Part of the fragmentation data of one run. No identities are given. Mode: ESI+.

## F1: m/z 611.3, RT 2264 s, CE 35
195.2	14
196.2	9
236.1	5
237.2	7
365.2	9
366.2	8
367.2	8
368.1	4
369.2	7
370.3	6
397.2	35
398.2	67
399.2	77
436.3	6
437.2	13
438.2	13
448.3	30
449.2	77
450.3	100
578.3	11
579.2	33
594.3	6

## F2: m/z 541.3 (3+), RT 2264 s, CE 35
404.7	1
456.2	1
482.0	2
483.7	1
491.4	11
497.8	4
509.6	8
525.6	5
582.9	2
626.4	1
680.0	6
728.1	1
736.5	100
737.4	2

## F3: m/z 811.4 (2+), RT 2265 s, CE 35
308.2	3
666.1	15
666.9	4
671.7	3
679.7	12
680.5	58
681.5	4
723.0	20
728.1	10
736.8	100
737.4	32
788.4	19
793.6	13
994.5	2
995.5	3
1065.4	5
1066.4	5
1164.5	10
1165.5	21
1166.6	5
1221.8	4
1222.6	5

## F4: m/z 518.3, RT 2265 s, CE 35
184.2	100
500.4	53

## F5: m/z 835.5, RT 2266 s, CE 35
502.8	6
514.0	7
548.3	13
549.0	13
556.7	8
557.5	9
579.5	10
624.4	9
666.8	15
694.5	8
696.5	99
744.0	17
752.7	77
753.5	9
794.2	80
795.0	10
799.2	10
803.1	100
807.5	7
817.8	29
818.6	8
825.9	8

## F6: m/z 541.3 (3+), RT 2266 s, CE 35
453.8	1
456.3	1
474.7	1
481.9	2
491.3	10
497.9	4
509.7	8
525.5	5
582.7	1
626.3	1
680.0	5
736.5	100
737.4	2
808.5	1

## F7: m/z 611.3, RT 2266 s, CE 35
195.1	16
196.1	13
236.1	9
237.1	7
365.3	10
366.2	9
367.3	12
368.2	7
369.3	11
370.2	9
397.2	41
398.2	70
399.2	94
436.3	7
437.2	10
438.2	17
448.3	28
449.2	87
450.2	100
578.3	10
579.2	49
593.4	5

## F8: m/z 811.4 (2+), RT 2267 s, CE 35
421.2	3
665.7	3
666.5	14
680.2	44
680.9	22
722.8	14
723.5	6
728.1	8
736.7	100
737.5	30
788.3	17
789.0	6
793.6	10
794.5	3
994.6	3
1065.5	4
1066.6	11
1164.5	8
1165.5	20
1166.4	6
1221.5	3
1222.4	9

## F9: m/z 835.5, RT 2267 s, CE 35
308.0	14
681.7	12
682.4	20
683.2	14
696.3	100
697.0	17
722.2	13
732.4	12
738.6	30
743.9	14
752.8	53
753.4	20
772.4	11
794.2	71
795.1	12
803.1	84
804.2	32
809.5	11
817.4	15
818.4	20
825.4	10
826.2	11

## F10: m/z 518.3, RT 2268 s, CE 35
184.3	100
430.9	1
500.3	56

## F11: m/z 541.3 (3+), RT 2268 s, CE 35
453.7	2
456.3	1
482.1	2
491.3	12
497.7	4
509.7	7
525.8	5
533.4	2
582.8	1
626.3	2
680.0	5
727.8	1
736.6	100
808.5	2

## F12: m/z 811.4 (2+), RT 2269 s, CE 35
308.2	3
666.2	12
667.0	4
680.4	65
681.3	3
722.4	3
723.0	19
736.8	100
737.5	38
788.5	28
793.2	4
794.0	11
802.0	5
995.5	4
1065.3	3
1066.3	11
1067.5	3
1164.8	7
1165.6	18
1166.6	8
1222.7	8
1223.5	3

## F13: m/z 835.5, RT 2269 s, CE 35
337.4	12
515.0	20
548.6	55
555.3	13
599.3	25
682.3	35
687.8	39
696.1	96
697.0	35
697.6	12
698.8	27
738.8	35
752.7	92
753.6	38
794.1	70
795.1	51
796.4	14
802.8	100
803.6	67
812.0	15
817.8	39
818.9	53

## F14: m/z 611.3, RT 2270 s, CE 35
195.2	15
196.1	11
236.2	6
365.2	7
366.3	9
367.2	11
368.2	7
369.2	9
370.2	11
397.2	38
398.2	68
399.3	97
436.1	12
437.0	11
438.1	11
448.2	20
449.2	76
450.2	100
578.1	9
579.3	41
593.1	6
594.2	8

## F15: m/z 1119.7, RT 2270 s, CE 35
357.2	34
443.1	24
624.4	23
796.5	11
939.3	100

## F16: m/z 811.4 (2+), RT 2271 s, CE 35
308.2	3
456.2	3
666.0	4
666.6	15
680.2	59
680.9	17
723.0	16
727.7	6
728.6	6
736.8	100
737.4	27
788.3	17
789.0	8
793.7	11
995.4	3
1065.7	4
1066.5	8
1164.5	9
1165.5	22
1166.5	6
1222.5	9
1223.6	3

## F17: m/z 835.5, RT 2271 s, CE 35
341.3	10
508.3	7
535.2	8
575.2	11
579.3	8
639.5	7
673.1	7
682.0	42
687.4	18
696.3	96
715.6	9
729.8	11
753.1	87
760.9	8
793.6	34
794.5	100
795.5	18
803.2	96
811.6	10
812.3	10
817.5	25
826.7	9

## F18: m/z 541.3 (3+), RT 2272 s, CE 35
405.3	1
456.3	2
481.9	1
483.8	1
491.4	12
497.7	3
498.3	2
509.6	8
524.8	1
525.6	3
582.5	2
626.2	3
680.0	6
736.5	100
737.4	4
808.3	2

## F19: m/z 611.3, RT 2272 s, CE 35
195.2	14
196.2	11
197.3	5
236.1	6
237.2	6
366.3	10
367.2	13
368.2	5
369.2	11
370.3	6
397.2	34
398.2	62
399.3	75
436.2	7
437.2	8
438.2	12
448.2	23
449.2	74
450.2	100
578.4	7
579.3	42
593.3	4

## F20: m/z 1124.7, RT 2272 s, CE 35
864.6	2
899.4	2
949.7	1
967.6	1
994.8	1
995.6	7
1038.7	6
1062.6	2
1066.0	16
1066.6	100
1067.6	2
1078.7	1
1096.7	3
1106.6	26

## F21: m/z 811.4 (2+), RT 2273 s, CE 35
308.3	2
439.3	3
666.2	15
666.9	4
680.3	60
681.3	3
722.7	13
723.4	7
728.0	7
736.8	100
737.5	32
788.5	21
793.3	6
794.1	10
995.5	5
1065.4	5
1066.4	9
1164.8	12
1165.6	18
1166.7	5
1221.7	6
1222.5	6

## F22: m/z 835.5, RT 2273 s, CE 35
439.0	5
473.5	5
548.3	8
554.0	8
559.0	5
575.4	8
682.2	8
687.7	5
696.2	19
697.1	17
704.6	6
739.4	9
743.8	12
752.6	39
763.4	7
785.8	7
794.5	31
802.8	100
803.9	7
817.2	19
825.4	6
826.3	5

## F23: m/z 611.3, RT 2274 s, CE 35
195.2	16
196.2	8
236.3	6
365.5	5
366.3	8
367.2	12
368.3	7
369.2	8
370.3	8
397.2	37
398.2	66
399.2	92
436.2	6
437.1	12
438.2	13
448.2	30
449.2	79
450.1	100
578.3	7
579.3	43
593.2	7
594.1	7

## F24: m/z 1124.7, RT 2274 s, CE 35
864.4	2
899.5	1
949.7	2
995.7	7
1038.7	3
1066.5	100
1067.6	2
1096.6	4
1106.6	25

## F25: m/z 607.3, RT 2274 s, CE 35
227.1	1
265.2	2
363.2	8
395.2	100
396.2	6
575.2	3
591.3	1

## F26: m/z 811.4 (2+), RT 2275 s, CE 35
308.3	3
666.3	19
680.2	67
681.0	21
722.4	5
723.1	14
728.0	8
736.7	100
737.4	39
788.4	29
789.3	4
793.5	13
794.5	3
995.4	5
1065.5	4
1066.5	8
1164.5	13
1165.5	23
1166.6	7
1221.5	6
1222.5	9
1223.6	3

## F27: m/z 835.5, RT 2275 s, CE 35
278.2	4
490.1	5
571.8	4
584.3	4
682.4	28
683.6	7
696.3	75
697.5	12
704.4	11
739.3	24
752.9	58
753.6	18
772.5	10
781.4	5
794.0	76
794.7	11
795.4	9
802.9	100
803.6	11
817.0	33
817.7	16
818.3	5

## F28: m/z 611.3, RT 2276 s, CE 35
195.1	16
196.2	12
236.2	9
365.1	6
366.1	9
367.2	12
368.2	6
369.3	14
370.3	6
397.2	45
398.2	82
399.3	98
436.3	8
437.2	14
438.2	11
448.2	32
449.2	100
450.3	97
578.5	15
579.3	37
593.2	8
594.3	6

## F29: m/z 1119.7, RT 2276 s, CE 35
507.4	32
927.5	100
957.1	63
1006.2	63
1057.2	67
1091.1	93

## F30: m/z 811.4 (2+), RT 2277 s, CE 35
308.3	2
666.4	16
680.2	44
681.0	13
722.8	11
723.5	3
728.1	7
736.9	100
737.9	4
788.5	21
793.3	3
794.1	6
994.3	3
995.5	3
1065.5	4
1066.6	5
1164.7	8
1165.6	16
1166.5	4
1221.5	2
1222.5	9
1223.4	3

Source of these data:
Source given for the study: Spinacia oleracea
Acquired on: LTQ-FT (Thermo Fisher Scientific)
Sample: tissue: leaf; cultivar: Nihon; organism: Spinacia oleracea
Study: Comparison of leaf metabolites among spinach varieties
